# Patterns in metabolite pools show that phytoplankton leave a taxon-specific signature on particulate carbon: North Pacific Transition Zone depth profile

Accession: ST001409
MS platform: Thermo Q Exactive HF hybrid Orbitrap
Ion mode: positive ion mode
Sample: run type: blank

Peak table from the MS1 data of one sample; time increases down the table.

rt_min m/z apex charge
5.47 530.143 7.3e4 -
5.47 138.475 6.9e4 -
5.47 204.113 4.7e4 -
5.47 206.129 4.6e4 -
5.47 272.150 4.2e4 -
5.47 194.093 4.0e4 -
5.47 146.118 3.7e4 -
5.48 144.102 4.8e4 -
5.48 165.077 4.7e4 -
5.48 316.285 3.3e4 -
5.50 134.118 6.5e4 -
5.50 131.163 5.4e4 -
5.51 162.103 8.0e4 -
5.51 160.037 4.6e4 -
5.53 190.098 7.5e4 -
5.53 132.066 4.5e4 -
5.53 156.991 4.2e4 -
5.53 152.047 3.3e4 -
5.54 257.165 1.2e5 -
5.54 281.888 1.1e5 -
5.54 224.095 8.4e4 -
5.54 340.123 4.4e4 -
5.54 190.050 4.0e4 -
5.54 142.123 3.7e4 -
5.54 197.122 3.6e4 -
5.56 96.045 2.1e5 -
5.56 313.176 1.4e5 -
5.56 93.058 1.1e5 -
5.56 122.097 5.2e4 -
5.56 397.233 4.9e4 -
5.56 578.275 4.3e4 -
5.56 73.077 4.1e4 -
5.56 420.332 3.8e4 -
5.56 115.095 3.7e4 -
5.56 172.097 3.2e4 -
5.57 138.475 9.5e4 -
5.57 137.637 9.0e4 -
5.57 200.049 8.8e4 -
5.57 145.097 6.0e4 -
5.57 175.021 4.5e4 -
5.57 147.055 4.4e4 -
5.57 211.978 4.3e4 -
5.57 356.938 4.0e4 -
5.57 383.400 3.6e4 -
5.57 394.189 3.6e4 -
5.57 277.935 3.5e4 -
5.57 241.004 3.4e4 -
5.59 168.088 1.6e5 -
5.59 180.113 8.7e4 -
5.59 78.035 6.6e4 -
5.59 138.091 5.2e4 -
5.59 408.094 4.4e4 -
5.59 486.845 4.1e4 -
5.59 249.185 4.0e4 -
5.59 388.197 3.5e4 -
5.60 119.061 1.9e5 -
5.60 347.037 5.3e4 -
5.60 137.935 5.1e4 -
5.60 82.066 4.7e4 -
5.60 176.118 4.7e4 -
5.60 244.264 4.6e4 -
5.60 275.143 4.4e4 -
5.60 829.267 4.1e4 -
5.60 165.077 3.8e4 -
5.60 353.353 3.5e4 -
5.62 219.080 1.5e5 -
5.62 426.129 8.2e4 -
5.62 279.159 5.9e4 -
5.62 488.844 4.6e4 -
5.62 415.777 4.1e4 -
5.62 274.274 3.8e4 -
5.62 242.284 3.3e4 -
5.63 198.113 4.8e4 -
5.63 208.108 4.5e4 -
5.65 618.180 2.3e5 1
5.65 91.030 6.5e4 -
5.65 227.513 5.5e4 -
5.65 126.086 4.4e4 -
5.65 196.885 4.0e4 -
5.65 188.128 3.9e4 -
5.65 344.153 3.8e4 -
5.65 211.108 3.6e4 -
5.66 95.025 2.0e5 -
5.66 114.128 1.0e5 -
5.66 531.673 8.4e4 2
5.66 218.129 4.4e4 -
5.66 155.118 4.3e4 -
5.66 325.849 4.3e4 -
5.66 323.175 4.2e4 -
5.66 366.823 4.1e4 -
5.66 117.103 3.4e4 -
5.68 580.107 7.4e4 -
5.68 637.217 5.8e4 -
5.68 149.931 5.4e4 -
5.68 216.124 5.2e4 -
5.68 244.133 5.0e4 -
5.68 73.077 3.2e4 -
5.68 93.045 3.2e4 -
5.70 368.822 5.7e4 -
5.70 357.968 4.9e4 -
